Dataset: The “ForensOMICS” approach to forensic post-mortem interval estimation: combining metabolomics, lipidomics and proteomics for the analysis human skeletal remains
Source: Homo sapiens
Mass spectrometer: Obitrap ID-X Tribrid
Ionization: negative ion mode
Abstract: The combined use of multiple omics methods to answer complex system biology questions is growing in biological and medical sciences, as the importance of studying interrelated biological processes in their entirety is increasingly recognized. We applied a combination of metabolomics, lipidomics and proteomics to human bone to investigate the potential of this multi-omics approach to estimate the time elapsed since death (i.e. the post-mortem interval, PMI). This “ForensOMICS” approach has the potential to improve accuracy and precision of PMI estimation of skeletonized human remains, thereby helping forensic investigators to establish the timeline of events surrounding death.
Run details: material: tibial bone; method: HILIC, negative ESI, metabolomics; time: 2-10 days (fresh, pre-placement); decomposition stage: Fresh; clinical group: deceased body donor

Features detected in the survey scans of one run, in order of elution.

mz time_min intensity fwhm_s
617.182 3.40 4.4e4 5
534.282 3.40 4.1e4 6
519.389 3.40 3.4e4 10
619.386 3.40 3.3e4 7
780.564 3.40 3.1e4 10
371.235 3.40 3.0e4 3
750.478 3.40 3.0e4 9
464.833 3.40 2.9e4 10
728.495 3.41 1.4e5 9
727.496 3.41 1.2e5 17
511.173 3.41 1.1e5 11
746.503 3.41 1.1e5 7
719.482 3.41 1.1e5 6
675.387 3.41 1.0e5 12
772.483 3.41 8.2e4 10
744.487 3.41 8.1e4 10
527.287 3.41 8.0e4 6
726.480 3.41 7.9e4 7
545.313 3.41 7.8e4 6
691.534 3.41 7.7e4 7
561.300 3.41 7.1e4 7
729.622 3.41 7.1e4 6
600.373 3.41 6.4e4 11
716.456 3.41 6.2e4 6
742.472 3.41 6.1e4 9
517.388 3.41 5.8e4 7
688.389 3.41 5.5e4 13
494.150 3.41 5.5e4 11
396.257 3.41 5.5e4 6
469.127 3.41 5.2e4 10
708.470 3.41 3.9e4 10
625.259 3.41 3.8e4 12
375.255 3.41 3.6e4 9
518.391 3.41 3.5e4 6
774.485 3.41 3.5e4 13
691.447 3.41 3.3e4 6
735.502 3.41 3.3e4 12
939.524 3.41 3.2e4 5
752.495 3.41 3.0e4 9
586.358 3.41 2.9e4 8
509.383 3.42 1.5e5 6
685.486 3.42 1.1e5 10
362.281 3.42 1.0e5 6
431.191 3.42 7.2e4 6
849.605 3.42 7.1e4 14
781.506 3.42 6.5e4 11
536.197 3.42 6.4e4 11
570.337 3.42 6.2e4 8
499.354 3.42 6.1e4 5
633.340 3.42 6.1e4 16
763.573 3.42 6.0e4 11
710.486 3.42 4.5e4 9
452.310 3.42 3.8e4 10
697.443 3.42 3.5e4 7
861.606 3.42 3.4e4 16
409.203 3.42 3.2e4 3
1123.669 3.42 3.1e4 7
912.603 3.42 3.1e4 6
1021.713 3.42 3.0e4 14
712.505 3.43 8.3e4 11
415.232 3.43 4.9e4 5
564.388 3.44 1.2e5 6
752.530 3.44 3.0e4 4
593.364 3.45 1.2e5 8
389.300 3.45 3.1e4 4
541.336 3.46 1.2e5 6
588.895 3.46 8.6e4 210
613.429 3.46 5.2e4 8
841.472 3.46 4.1e4 5
799.463 3.46 3.1e4 5
681.492 3.47 1.3e5 7
825.478 3.47 7.2e4 5
558.325 3.47 3.7e4 8
850.609 3.48 3.5e4 25
655.313 3.48 3.1e4 5
845.609 3.49 4.0e4 16
805.578 3.49 3.4e4 23
731.329 3.50 4.6e4 10
719.146 3.51 8.7e4 6
403.262 3.51 8.7e4 7
875.621 3.51 5.7e4 14
387.095 3.51 3.7e4 5
746.165 3.52 9.1e4 6
524.370 3.53 5.1e4 7
834.614 3.55 3.5e4 14
541.372 3.56 1.0e5 6
655.350 3.57 6.0e4 6
451.341 3.57 3.3e4 5
495.219 3.58 1.3e5 5
495.367 3.58 1.1e5 6
466.243 3.58 8.4e4 5
444.222 3.58 8.0e4 5
833.611 3.58 6.7e4 15
558.362 3.58 6.1e4 6
763.461 3.58 4.6e4 3
471.258 3.58 3.9e4 6
639.445 3.58 3.4e4 12
791.564 3.59 9.4e4 16
859.625 3.59 6.1e4 9
463.377 3.59 4.2e4 5
764.461 3.59 4.1e4 3
831.595 3.59 3.6e4 38
721.523 3.59 3.5e4 8
818.550 3.59 3.0e4 8
793.579 3.60 8.2e4 14
596.487 3.60 3.1e4 9
792.568 3.62 4.8e4 14
747.538 3.65 4.2e4 9
819.595 3.66 1.0e5 14
667.476 3.66 5.4e4 16
1075.577 3.66 4.2e4 5
978.590 3.67 1.2e5 6
554.394 3.67 7.2e4 6
615.445 3.67 5.2e4 8
794.583 3.67 4.3e4 14
915.593 3.68 1.2e5 6
817.580 3.68 1.0e5 14
821.609 3.73 5.8e4 20
801.584 3.74 4.9e4 19
879.652 3.74 2.9e4 20
820.599 3.75 5.4e4 16
488.891 3.76 2.9e4 8
658.288 3.77 3.1e4 6
684.467 3.77 3.0e4 22
1000.733 3.77 2.9e4 7
999.729 3.81 2.9e4 10
451.341 3.83 1.1e5 6
505.330 3.83 1.0e5 5
753.548 3.83 4.5e4 16
683.311 3.83 3.3e4 8
459.325 3.83 3.3e4 5
727.534 3.83 3.2e4 11
693.491 3.84 1.2e5 13
710.484 3.85 5.0e4 15
807.467 3.85 3.8e4 13
851.621 3.85 3.3e4 28
841.600 3.85 3.1e4 20
1025.744 3.86 5.3e4 8
488.321 3.86 3.2e4 24
683.464 3.87 3.6e4 22
539.357 3.88 3.8e4 6
1023.728 3.89 2.9e4 22
691.476 3.90 8.6e4 21
708.466 3.90 4.8e4 16
665.460 3.90 4.3e4 12
805.453 3.90 3.9e4 11
802.587 3.90 3.0e4 15
867.616 3.91 4.5e4 20
681.448 3.91 2.9e4 7
566.901 3.91 2.9e4 4
566.245 3.92 1.3e5 6
442.239 3.92 6.0e4 5
452.268 3.92 9.9e4 5
835.624 3.95 3.6e4 23
383.351 3.97 3.3e4 22
695.506 3.99 6.2e4 14
656.822 4.00 3.6e4 24
467.302 4.00 3.1e4 4
1167.694 4.03 6.6e4 7
883.609 4.03 3.8e4 22
857.595 4.03 3.4e4 14
423.309 4.04 8.8e4 5
767.564 4.06 3.9e4 15
495.301 4.08 4.8e4 5
692.478 4.08 4.2e4 24
425.304 4.08 4.0e4 6
794.506 4.10 5.9e4 5
751.569 4.11 5.0e4 23
675.481 4.14 5.5e4 9
715.533 4.16 5.1e4 12
749.553 4.17 4.0e4 21
506.333 4.18 3.9e4 16
805.579 4.18 3.1e4 13
709.486 4.19 3.4e4 12
691.500 4.20 8.4e4 7
820.183 4.22 1.2e5 6
763.571 4.23 6.3e4 54
495.366 4.23 3.7e4 6
993.681 4.23 3.2e4 3
793.164 4.24 9.0e4 6
797.161 4.24 3.6e4 5
631.431 4.24 3.5e4 6
778.511 4.25 3.1e4 6
641.460 4.26 1.4e5 10
505.330 4.27 9.0e4 16
564.341 4.29 1.2e5 6
619.307 4.29 3.3e4 6
793.580 4.30 1.5e5 15
1019.698 4.30 8.5e4 21
717.516 4.32 9.0e4 7
1020.701 4.33 7.3e4 17
778.589 4.34 9.6e4 26
794.583 4.34 7.1e4 14
658.451 4.35 5.3e4 14
657.448 4.37 7.3e4 12
781.453 4.38 6.0e4 14
625.466 4.38 4.9e4 11
684.466 4.39 1.2e5 23
507.367 4.40 3.8e4 6
588.835 4.41 4.7e4 57
459.325 4.43 7.9e4 5
686.481 4.43 3.2e4 22
412.121 4.44 1.0e5 173
669.489 4.44 8.9e4 18
771.559 4.47 3.5e4 20
651.481 4.47 9.4e4 19
1004.707 4.48 4.3e4 20
776.573 4.48 3.0e4 33
772.560 4.50 3.3e4 17
697.516 4.52 3.7e4 16
807.468 4.52 1.1e5 17
1003.703 4.52 5.7e4 25
652.485 4.52 4.2e4 19
662.838 4.54 3.6e4 96
761.479 4.54 3.2e4 10
808.471 4.55 6.5e4 15
802.588 4.55 4.8e4 11
685.340 4.55 3.1e4 17
775.569 4.56 6.3e4 32
685.467 4.56 5.8e4 24
1153.715 4.57 5.5e4 7
765.583 4.58 3.1e4 14
593.403 4.60 1.5e5 7
801.585 4.60 6.9e4 13
712.496 4.60 6.8e4 17
583.375 4.60 3.9e4 5
1135.702 4.63 3.0e4 6
522.320 4.65 9.0e4 6
573.317 4.65 4.9e4 4
495.301 4.65 3.3e4 6
756.568 4.67 4.1e4 28
791.473 4.69 4.8e4 6
705.516 4.70 1.1e5 6
779.553 4.71 4.5e4 12
361.124 4.72 4.6e4 114
469.911 4.73 3.0e4 14
755.564 4.74 8.3e4 28
887.645 4.74 3.8e4 8
461.304 4.78 4.0e4 5
1165.716 4.78 3.7e4 6
871.650 4.81 5.0e4 8
675.481 4.81 4.8e4 7
692.472 4.83 5.6e4 7
761.544 4.83 4.4e4 7
679.503 4.84 4.1e4 19
497.338 4.88 4.9e4 6
432.358 4.88 4.3e4 5
621.343 4.88 3.8e4 6
625.150 4.88 3.4e4 9
524.357 4.89 5.7e4 5
735.527 4.90 4.3e4 7
505.330 4.93 5.8e4 6
791.600 4.93 5.2e4 10
765.582 4.93 3.7e4 14
490.388 4.98 3.9e4 5
979.703 4.99 5.1e4 22
996.699 4.99 4.3e4 24
643.476 4.99 4.2e4 13
921.626 5.00 2.9e4 5
692.471 5.02 4.6e4 9
821.611 5.04 1.5e5 12
761.542 5.04 7.0e4 6
609.449 5.04 3.9e4 6
540.352 5.05 4.8e4 6
637.339 5.05 4.5e4 5
675.481 5.05 4.1e4 9
774.375 5.05 3.9e4 20
642.484 5.05 3.2e4 5
980.707 5.06 3.8e4 22
665.453 5.06 3.2e4 7
513.333 5.07 5.3e4 6
1017.682 5.10 3.1e4 30
1011.687 5.16 3.2e4 8
1006.722 5.17 6.5e4 26
1022.716 5.17 5.9e4 35
995.695 5.17 5.5e4 29
981.717 5.17 3.8e4 15
894.201 5.18 1.4e5 6
867.182 5.18 8.4e4 6
1018.682 5.18 3.1e4 44
889.660 5.19 4.1e4 12
777.585 5.20 1.0e5 15
991.188 5.21 3.3e4 5
873.604 5.21 3.3e4 11
778.588 5.24 5.5e4 24
1005.719 5.25 9.4e4 23
878.582 5.25 3.7e4 4
804.604 5.27 4.2e4 33
495.301 5.27 3.5e4 6
505.330 5.29 9.9e4 5
991.479 5.29 6.2e4 6
771.495 5.29 4.9e4 6
1059.466 5.29 3.2e4 6
855.505 5.30 1.6e5 7
459.325 5.30 1.1e5 7
923.493 5.30 8.9e4 7
803.601 5.30 7.9e4 16
659.507 5.30 5.4e4 6
873.666 5.30 3.8e4 7
845.476 5.30 3.0e4 7
709.503 5.31 4.8e4 6
777.490 5.31 3.3e4 6
1179.732 5.36 1.2e5 6
783.469 5.36 8.0e4 9
621.434 5.36 6.4e4 7
904.597 5.37 3.0e4 5
1189.750 5.41 5.6e4 5
688.481 5.43 7.0e4 14
797.511 5.43 4.4e4 7
685.521 5.43 3.7e4 7
881.521 5.44 1.2e5 6
1017.495 5.44 4.0e4 7
803.505 5.44 3.0e4 7
763.495 5.45 7.8e4 12
949.508 5.45 7.2e4 6
734.519 5.45 5.1e4 9
748.555 5.46 6.1e4 8
735.520 5.46 5.3e4 7
1191.764 5.47 6.8e4 5
455.248 5.48 8.9e4 177
698.517 5.48 6.3e4 12
417.284 5.48 3.3e4 17
915.596 5.48 3.1e4 4
643.468 5.50 7.3e4 8
975.672 5.50 4.2e4 29
781.572 5.50 3.9e4 7
767.473 5.50 3.7e4 6
446.374 5.51 1.0e5 6
789.585 5.51 9.7e4 7
749.543 5.51 4.8e4 7
456.250 5.53 3.1e4 78
992.664 5.55 3.0e4 6
1001.688 5.56 6.9e4 29
976.675 5.56 4.0e4 14
794.492 5.57 5.2e4 8
793.489 5.60 8.4e4 8
672.485 5.60 3.1e4 9
674.510 5.61 3.2e4 13
599.465 5.62 3.0e4 5
640.422 5.63 4.5e4 6
637.339 5.63 4.0e4 4
513.333 5.64 1.1e5 6
543.435 5.64 5.3e4 6
578.866 5.64 4.4e4 25
431.351 5.64 3.9e4 7
718.853 5.64 3.8e4 17
668.472 5.65 5.3e4 11
656.882 5.65 4.0e4 35
651.481 5.65 3.3e4 17
526.445 5.66 1.2e5 6
540.352 5.66 8.6e4 6
516.417 5.67 5.6e4 6
556.878 5.67 3.3e4 18
807.595 5.69 4.9e4 6
797.397 5.69 3.1e4 11
705.527 5.69 3.1e4 10
1181.747 5.69 2.9e4 6
853.600 5.70 3.2e4 25
815.601 5.72 1.1e5 13
789.535 5.72 3.4e4 5
988.710 5.72 3.3e4 12
808.598 5.72 3.3e4 8
694.487 5.73 1.0e5 8
703.512 5.73 4.5e4 16
677.497 5.74 1.2e5 12
409.309 5.75 9.9e4 5
667.468 5.75 5.6e4 9
791.474 5.75 4.1e4 9
683.507 5.76 3.0e4 11
542.432 5.77 8.7e4 6
569.451 5.77 8.1e4 5
666.438 5.77 5.5e4 6
544.430 5.77 3.5e4 5
763.571 5.78 1.3e5 19
780.565 5.82 3.4e4 16
517.297 5.83 8.5e4 55
841.615 5.83 8.2e4 8
779.564 5.83 4.0e4 8
778.589 5.85 4.4e4 11
789.585 5.87 1.2e5 6
765.577 5.87 9.9e4 8
723.518 5.87 5.3e4 7
869.521 5.88 1.3e5 6
673.521 5.88 4.6e4 7
651.480 5.88 3.4e4 9
785.511 5.88 3.3e4 5
937.508 5.89 6.6e4 6
805.579 5.89 5.7e4 7
1005.495 5.91 5.1e4 6
885.545 5.92 1.5e5 6
757.417 5.92 3.8e4 6
745.547 5.93 1.2e5 7
815.600 5.93 1.1e5 14
807.594 5.93 4.4e4 14
660.430 5.93 3.5e4 7
1039.723 5.93 3.0e4 24
655.512 5.94 4.7e4 7
826.559 5.96 3.1e4 4
1040.724 5.96 3.0e4 21
694.487 5.97 1.1e5 8
